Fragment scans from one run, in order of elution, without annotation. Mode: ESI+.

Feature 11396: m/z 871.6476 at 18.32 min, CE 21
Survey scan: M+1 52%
STRONG (> 50 %): 209.2015
MEDIUM (10–50 %): 96.0944	112.0661	331.2588	861.7164

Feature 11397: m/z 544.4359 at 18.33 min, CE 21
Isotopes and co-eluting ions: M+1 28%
STRONG (> 50 %): 64.9960	81.8927	104.0858	117.9865	155.8297	177.1217	224.0193	227.0838	403.3477	452.8187

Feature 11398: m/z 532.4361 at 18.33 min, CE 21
STRONG (> 50 %): 142.1226
MEDIUM (10–50 %): 69.0061	125.0468	270.3036

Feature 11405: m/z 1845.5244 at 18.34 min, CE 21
STRONG (> 50 %): 168.0446	206.5062	208.3750	247.7498	305.6918	338.7451	346.7110	376.0318	376.4345	397.2171	422.4914	509.7868	611.1259	620.0572	623.5339

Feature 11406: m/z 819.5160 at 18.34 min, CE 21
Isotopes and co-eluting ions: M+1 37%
STRONG (> 50 %): 156.1756	428.3514	509.5833	694.0259

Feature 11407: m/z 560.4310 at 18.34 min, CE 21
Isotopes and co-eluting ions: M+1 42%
STRONG (> 50 %): 170.1540
MEDIUM (10–50 %): 106.1325	134.1262	250.2768	259.1056	491.6802

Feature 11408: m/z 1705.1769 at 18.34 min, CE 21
STRONG (> 50 %): 256.4392	275.5250	281.0771	333.3466	433.3731	464.7513	484.7495	494.5005	612.8650	975.0704	1528.9423	1534.9808

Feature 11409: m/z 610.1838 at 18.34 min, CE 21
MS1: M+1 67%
STRONG (> 50 %): 355.0701	610.1831
MEDIUM (10–50 %): 74.0966	299.0619
WEAK (≤ 10 %): 110.1440	110.8831	136.1447	185.1226	240.9714	496.2672

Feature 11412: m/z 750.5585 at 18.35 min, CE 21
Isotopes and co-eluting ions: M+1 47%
STRONG (> 50 %): 88.1120	750.5582

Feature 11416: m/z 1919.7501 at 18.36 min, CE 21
STRONG (> 50 %): 169.8329	226.3011	253.5258	280.0681	380.4845	776.8570	1017.7227	1065.9840	1727.6414	1771.7458

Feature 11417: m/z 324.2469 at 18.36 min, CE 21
STRONG (> 50 %): 324.2469
MEDIUM (10–50 %): 92.8866	125.1075	207.1850

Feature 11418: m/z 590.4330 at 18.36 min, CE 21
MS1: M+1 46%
STRONG (> 50 %): 102.1277
MEDIUM (10–50 %): 65.9279	183.8474	184.1791	273.1593	438.2039	590.4334

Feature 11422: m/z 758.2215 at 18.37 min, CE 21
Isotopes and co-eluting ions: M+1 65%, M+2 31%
STRONG (> 50 %): 758.2217
MEDIUM (10–50 %): 149.0448	281.0514	299.0623	355.0708	359.0287	415.0370	429.0892	503.1072
WEAK (≤ 10 %): 88.9300	91.0575	167.0555	221.0842	239.0955	341.0176

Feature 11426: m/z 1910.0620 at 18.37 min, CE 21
STRONG (> 50 %): 167.2003	204.8538	217.5419	240.8634	245.5839	268.3847	282.4254	367.6307	368.8320	404.8552	409.6856	571.7451	597.1655	610.0505	622.7535	754.4954	943.9334	1011.2451	1319.2991

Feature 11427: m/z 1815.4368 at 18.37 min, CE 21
STRONG (> 50 %): 155.1091	194.2411	202.0897	243.7835	307.2239	431.9416	448.3557	655.4178	692.6227	1085.0460

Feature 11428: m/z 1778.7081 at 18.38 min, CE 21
STRONG (> 50 %): 150.3228	186.6644	196.5713	226.3314	349.4705	570.6388	586.9010	677.9982	1328.8083

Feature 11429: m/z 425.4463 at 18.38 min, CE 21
STRONG (> 50 %): 91.0775	133.1542	153.8549	270.9181	365.7905

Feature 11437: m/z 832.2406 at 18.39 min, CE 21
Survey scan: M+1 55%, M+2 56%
STRONG (> 50 %): 355.0705	832.2376
MEDIUM (10–50 %): 202.0898	221.0844	281.0520	299.0628	415.0385
WEAK (≤ 10 %): 111.9424	261.1311	341.0196	368.4067	429.0898	522.0704

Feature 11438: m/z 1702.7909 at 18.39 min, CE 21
STRONG (> 50 %): 241.4803	252.4563	281.7385	421.9447	949.4298	1296.0376	1325.7804	1358.2675	1425.7048

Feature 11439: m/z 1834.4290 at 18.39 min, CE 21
STRONG (> 50 %): 150.5452	208.4250	235.4504	236.1975	281.8993	293.9702	524.4028	861.8181	945.5175

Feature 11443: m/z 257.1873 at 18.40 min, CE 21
STRONG (> 50 %): 257.1877
WEAK (≤ 10 %): 99.0558	195.0134	196.0055	199.9844	206.1304	228.9282

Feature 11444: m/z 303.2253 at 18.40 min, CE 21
STRONG (> 50 %): 102.1277
MEDIUM (10–50 %): 83.7044	88.1123
WEAK (≤ 10 %): 52.7081	60.5650	70.7729	102.4597	114.7396	145.3675	173.5235	264.6409

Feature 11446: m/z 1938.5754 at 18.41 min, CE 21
STRONG (> 50 %): 156.3036	164.5008	422.9328	497.6154	625.0975	786.5723	1190.0775

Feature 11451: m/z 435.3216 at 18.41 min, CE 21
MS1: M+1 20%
STRONG (> 50 %): 435.3260
MEDIUM (10–50 %): 93.0381	108.1370	163.8340

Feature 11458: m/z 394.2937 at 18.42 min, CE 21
STRONG (> 50 %): 209.1171
MEDIUM (10–50 %): 71.0856	132.1714	132.9766	149.0230	308.8603	394.2977

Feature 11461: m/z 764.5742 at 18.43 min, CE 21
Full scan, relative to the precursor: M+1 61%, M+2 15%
STRONG (> 50 %): 102.1277
MEDIUM (10–50 %): 764.5740

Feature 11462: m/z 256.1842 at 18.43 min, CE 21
STRONG (> 50 %): 256.1841
WEAK (≤ 10 %): 125.1073	194.0092

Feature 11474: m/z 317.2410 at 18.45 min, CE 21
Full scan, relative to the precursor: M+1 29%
STRONG (> 50 %): 102.1276
MEDIUM (10–50 %): 86.9318
WEAK (≤ 10 %): 60.0016	216.1999	315.1760

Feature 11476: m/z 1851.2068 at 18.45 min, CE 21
STRONG (> 50 %): 150.1605	169.0164	209.0445	264.5668	534.7170	652.3322

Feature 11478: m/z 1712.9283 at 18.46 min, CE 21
STRONG (> 50 %): 167.1359	214.9556	294.8566	393.1374	617.3929	979.1407	1611.1370

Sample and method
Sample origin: Homo sapiens; human cytomegalovirus
Acquired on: Thermo Orbitrap Exploris 240
Study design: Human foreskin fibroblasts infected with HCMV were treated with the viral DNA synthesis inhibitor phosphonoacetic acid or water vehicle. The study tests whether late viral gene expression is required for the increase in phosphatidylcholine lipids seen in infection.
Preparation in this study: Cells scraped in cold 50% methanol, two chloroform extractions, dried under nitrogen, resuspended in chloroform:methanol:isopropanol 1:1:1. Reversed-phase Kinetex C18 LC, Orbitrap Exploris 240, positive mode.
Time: 72 hours post infection
Method: positive mode, reversed phase C18
Dose: 100 ug/mL
Treatment: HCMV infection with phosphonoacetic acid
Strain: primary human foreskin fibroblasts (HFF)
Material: cultured primary fibroblast cells
Title: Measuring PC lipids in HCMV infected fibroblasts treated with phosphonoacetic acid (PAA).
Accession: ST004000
